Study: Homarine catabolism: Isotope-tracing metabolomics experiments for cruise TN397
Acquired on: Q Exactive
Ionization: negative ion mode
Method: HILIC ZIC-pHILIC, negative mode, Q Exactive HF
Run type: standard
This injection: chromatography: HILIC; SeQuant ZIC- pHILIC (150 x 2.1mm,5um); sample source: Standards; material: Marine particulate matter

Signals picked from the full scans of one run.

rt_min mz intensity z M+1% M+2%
23.24 117.003 3.1e4 - - -
23.28 61.222 3.5e4 - - -
23.35 134.960 1.1e5 - - -
23.35 263.912 4.9e4 - - -
23.35 124.039 3.3e4 - - -
23.35 212.236 3.2e4 - - -
23.36 61.017 4.0e5 - - -
23.36 122.035 3.8e5 - - -
23.36 326.875 3.9e4 - - -
23.36 211.912 3.5e4 - - -
23.36 93.045 3.3e4 - - -
23.38 134.981 2.2e5 - - -
23.39 61.027 7.7e4 - - -
23.41 156.041 3.5e4 - - -
23.42 117.928 3.9e4 - - -
23.44 61.037 4.8e4 - - -
23.44 115.029 3.4e4 - - -
23.44 142.040 3.1e4 - - -
23.44 109.003 3.1e4 - - -
23.46 116.928 3.0e5 - - -
23.46 190.918 4.2e4 - - -
23.46 152.983 3.3e4 - - -
23.47 152.046 1.1e5 - - -
23.47 107.037 4.3e4 - - -
23.47 173.083 3.6e4 - - -
23.47 92.966 3.6e4 - - -
23.49 207.953 4.8e4 - - -
23.50 61.043 3.7e4 - - -
23.52 61.002 1.5e5 - - -
23.52 93.000 7.1e4 - - -
23.52 116.079 3.9e4 - - -
23.53 211.912 4.1e4 - - -
23.53 188.954 3.9e4 - - -
23.53 198.023 3.1e4 - - -
23.53 83.032 3.1e4 - - -
23.56 164.082 3.2e4 - - -
23.58 69.016 6.5e4 - - -
23.58 149.054 4.5e4 - - -
23.58 216.089 4.3e4 - - -
23.58 165.077 4.1e4 - - -
23.58 93.028 3.3e4 - - -
23.61 117.055 3.3e4 - - -
23.64 94.992 3.3e5 - - -
23.64 172.007 3.9e4 - - -
23.64 124.014 3.8e4 - - -
23.64 108.039 3.1e4 - - -
23.66 158.016 3.4e4 - - -
23.67 227.057 4.9e4 - - -
23.67 263.912 4.0e4 - - -
23.67 143.071 3.7e4 - - -
23.69 214.080 7.3e4 - - -
23.69 211.912 4.0e4 - - -
23.69 228.070 3.6e4 - - -
23.69 232.084 3.3e4 - - -
23.70 108.020 3.6e5 - - -
23.70 61.222 4.3e4 - - -
23.70 160.062 4.2e4 - - -
23.70 123.993 3.3e4 - - -
23.73 61.001 1.3e5 - - -
23.73 131.991 3.1e4 - - -
23.73 168.077 3.1e4 - - -
23.75 82.029 4.9e5 - - -
23.75 61.998 9.8e4 - - -
23.75 61.009 7.1e4 - - -
23.75 217.073 3.8e4 - - -
23.77 99.019 4.7e5 - - -
23.77 141.066 4.8e4 - - -
23.77 117.091 4.0e4 - - -
23.78 172.062 4.4e4 - - -
23.78 117.045 4.0e4 - - -
23.80 92.966 3.8e4 - - -
23.80 119.035 3.3e4 - - -
23.81 117.003 4.5e4 - - -
23.81 151.039 3.3e4 - - -
23.83 87.008 2.8e5 - - -
23.83 61.004 6.5e4 - - -
23.83 120.971 5.0e4 - - -
23.83 123.008 3.5e4 - - -
23.84 61.009 5.9e4 - - -
23.86 61.036 6.9e4 - - -
23.86 228.070 4.7e4 - - -
23.86 143.070 4.7e4 - - -
23.87 87.044 3.8e5 - - -
23.87 68.024 5.5e4 - - -
23.87 173.083 4.2e4 - - -
23.87 76.997 3.7e4 - - -
23.87 152.983 3.6e4 - - -
23.89 61.222 4.1e4 - - -
23.90 117.030 4.0e4 - - -
23.92 108.019 4.8e5 - - -
23.92 114.019 2.6e5 - - -
23.92 100.003 1.7e5 - - -
23.92 61.008 8.5e4 - - -
23.92 198.022 3.7e4 - - -
23.95 96.008 3.7e5 - - -
23.95 214.081 9.1e4 - - -
23.97 133.040 1.8e5 - - -
23.97 165.078 4.7e4 - - -
23.97 232.084 4.6e4 - - -
23.97 164.082 4.1e4 - - -
23.97 192.077 3.9e4 - - -
23.98 111.019 4.7e5 - - -
23.98 93.008 3.8e5 - - -
23.98 138.066 1.5e5 - - -
23.98 190.073 5.8e4 - - -
23.98 93.045 5.8e4 - - -
23.98 135.982 5.8e4 - - -
23.98 103.014 4.7e4 - - -
23.98 83.000 4.6e4 - - -
23.98 163.051 4.2e4 - - -
24.00 115.003 3.5e4 - - -
24.01 61.001 3.8e5 - - -
24.01 109.023 4.1e4 - - -
24.03 272.924 3.9e4 - - -
24.04 135.030 1.0e5 - - -
24.04 227.058 3.9e4 - - -
24.06 61.009 6.6e4 - - -
24.06 61.043 4.3e4 - - -
24.06 184.062 3.5e4 - - -
24.06 172.007 3.1e4 - - -
24.07 142.040 4.2e4 - - -
24.09 61.036 7.4e4 - - -
24.10 61.017 3.6e5 - - -
24.10 198.078 3.8e4 - - -
24.10 99.044 3.3e4 - - -
24.10 130.050 3.2e4 - - -
24.12 96.008 4.6e5 - - -
24.12 115.029 4.9e4 - - -
24.12 172.062 4.1e4 - - -
24.12 192.077 3.9e4 - - -
24.14 207.953 5.0e4 - - -
24.14 138.914 4.6e4 - - -
24.14 188.046 4.0e4 - - -
24.15 69.008 4.9e5 - - -
24.15 121.051 2.2e5 - - -
24.15 102.019 1.9e5 - - -
24.15 137.046 1.1e5 - - -
24.15 156.942 6.3e4 - - -
24.15 181.073 6.3e4 - - -
24.15 106.016 5.5e4 - - -
24.15 92.966 5.2e4 - - -
24.15 84.021 4.9e4 - - -
24.15 153.041 4.6e4 - - -
24.15 131.991 4.5e4 - - -
24.17 135.038 5.2e4 - - -
24.17 93.019 5.1e4 - - -
24.17 207.088 4.8e4 - - -
24.18 116.079 5.9e4 - - -
24.18 128.009 5.4e4 - - -
24.18 103.003 5.0e4 - - -
24.20 128.034 1.6e5 - - -
24.20 61.027 9.8e4 - - -
24.20 147.056 4.9e4 - - -
24.20 119.035 4.4e4 - - -
24.21 94.029 3.3e5 - - -
24.21 135.067 5.6e4 - - -
24.21 165.030 5.5e4 - - -
24.23 157.011 5.6e4 - - -
24.23 76.969 5.3e4 - - -
24.23 109.014 3.9e4 - - -
24.24 91.021 2.9e5 - - -
24.24 61.027 1.0e5 - - -
24.26 61.009 8.8e4 - - -
24.26 190.918 4.3e4 - - -
24.26 124.043 3.8e4 - - -
24.27 133.059 4.8e4 - - -
24.27 207.052 4.6e4 - - -
24.29 138.066 1.8e5 - - -
24.29 112.027 4.5e4 - - -
24.29 111.044 4.4e4 - - -
24.30 110.043 1.9e5 - - -
24.30 69.016 1.4e5 - - -
24.30 96.027 6.0e4 - - -
24.30 172.051 5.6e4 - - -
24.30 174.941 5.2e4 - - -
24.30 192.041 4.7e4 - - -
24.32 61.017 4.0e5 - - -
24.32 85.003 3.1e5 - - -
24.32 141.030 2.1e5 - - -
24.32 80.024 4.9e4 - - -
24.32 223.084 4.2e4 - - -
24.35 75.019 4.5e4 - - -
24.38 151.025 4.0e4 - - -
24.38 117.003 3.4e4 - - -
24.41 126.019 1.1e5 - - -
24.41 115.003 5.2e4 - - -
24.41 198.023 4.4e4 - - -
24.41 227.057 3.3e4 - - -
24.43 81.045 4.9e5 - - -
24.43 138.030 3.3e5 - - -
24.43 149.046 2.3e5 - - -
24.43 102.019 2.1e5 - - -
24.43 100.039 2.1e5 - - -
24.43 84.027 1.9e5 - - -
24.43 137.046 1.4e5 - - -
24.43 96.019 1.3e5 - - -
24.43 144.029 6.6e4 - - -
24.43 169.061 6.4e4 - - -
24.43 209.068 5.0e4 - - -
24.43 138.038 4.9e4 - - -
24.43 164.082 4.6e4 - - -
24.43 232.084 4.3e4 - - -
24.43 165.066 3.7e4 - - -
24.43 191.093 3.5e4 - - -
24.44 189.041 5.4e4 - - -
24.44 126.038 5.3e4 - - -
24.44 123.008 5.0e4 - - -
24.44 112.027 4.0e4 - - -
24.44 118.003 3.9e4 - - -
24.46 190.918 5.4e4 - - -
24.47 61.002 1.4e5 - - -
24.47 109.014 5.2e4 - - -
24.47 207.953 4.8e4 - - -
24.47 195.052 4.7e4 - - -
24.49 217.073 4.2e4 - - -
24.49 216.089 4.2e4 - - -
24.49 80.013 4.0e4 - - -
24.51 61.998 9.7e4 - - -
24.52 112.022 4.9e4 - - -
24.52 122.043 4.8e4 - - -
24.52 166.025 4.4e4 - - -
24.52 172.007 3.7e4 - - -
24.54 105.045 4.1e5 - - -
24.54 112.039 2.1e5 - - -
24.54 61.036 8.4e4 - - -
24.54 83.000 6.2e4 - - -
24.54 117.055 5.5e4 - - -
24.54 101.982 4.0e4 - - -
24.54 206.057 3.2e4 - - -
24.55 121.003 5.9e4 - - -
24.55 125.054 4.4e4 - - -
24.55 226.906 4.0e4 - - -
24.58 165.030 5.5e4 - - -
24.58 117.003 3.4e4 - - -
24.60 120.971 4.6e4 - - -
24.61 85.003 3.4e5 - - -
24.61 153.066 6.7e4 - - -
24.61 171.041 5.5e4 - - -
24.61 142.040 4.5e4 - - -
24.63 186.078 5.0e4 - - -
24.63 157.061 4.8e4 - - -
24.63 198.052 4.0e4 - - -
24.63 190.918 3.6e4 - - -
24.63 124.045 3.2e4 - - -
24.64 114.019 4.4e5 - - -
24.64 140.034 6.2e4 - - -
24.64 218.068 4.3e4 - - -
24.64 215.010 3.5e4 - - -
24.66 216.089 6.4e4 - - -
24.66 176.057 4.8e4 - - -
24.66 71.024 4.4e4 - - -
24.67 135.038 5.3e4 - - -
24.67 214.082 4.6e4 - - -
24.67 126.066 3.5e4 - - -
24.69 119.024 3.7e5 - - -
24.69 94.040 8.6e4 - - -
24.69 138.038 4.3e4 - - -
24.69 123.008 4.1e4 - - -
24.71 122.024 9.8e4 - - -
24.71 124.014 9.0e4 - - -
24.71 96.032 5.9e4 - - -
24.74 127.039 5.5e4 - - -
24.74 172.062 5.3e4 - - -
24.75 138.913 6.2e4 - - -
24.75 93.019 5.4e4 - - -
24.77 153.041 6.2e4 - - -
24.78 61.222 4.5e4 - - -
24.80 165.078 4.9e4 - - -
24.81 139.062 4.4e4 - - -
24.81 206.068 4.3e4 - - -
24.83 216.089 4.3e4 - - -
24.84 72.992 4.4e5 - - -
24.84 111.055 3.5e5 - - -
24.84 84.008 3.4e5 - - -
24.84 127.050 3.1e5 - - -
24.84 88.003 2.2e5 - - -
24.84 103.039 2.1e5 - - -
24.84 127.014 1.3e5 - - -
24.84 115.050 1.0e5 - - -
24.84 104.034 5.9e4 - - -
24.84 186.078 3.8e4 - - -
24.84 117.003 3.2e4 - - -
24.86 124.051 3.9e5 - - -
24.86 123.019 3.3e5 - - -
24.86 101.035 2.3e5 - - -
24.86 129.030 2.2e5 - - -
24.86 110.024 2.2e5 - - -
24.86 67.029 2.0e5 - - -
24.86 97.003 1.8e5 - - -
24.86 144.029 7.2e4 - - -
24.86 130.014 6.5e4 - - -
24.87 117.045 4.9e4 - - -
24.87 172.062 4.8e4 - - -
24.89 61.027 1.0e5 - - -
24.89 214.081 7.7e4 - - -
24.89 135.067 5.6e4 - - -
24.89 190.918 5.5e4 - - -
24.89 207.052 5.0e4 - - -
24.89 83.013 4.6e4 - - -
24.91 84.020 1.9e5 - - -
24.91 106.016 5.5e4 - - -
24.91 218.068 3.8e4 - - -
24.92 165.041 1.0e5 - - -
24.92 108.039 4.2e4 - - -
24.92 151.025 3.9e4 - - -
24.94 115.014 1.9e5 - - -
24.94 133.059 4.7e4 - - -
24.94 135.038 4.5e4 - - -
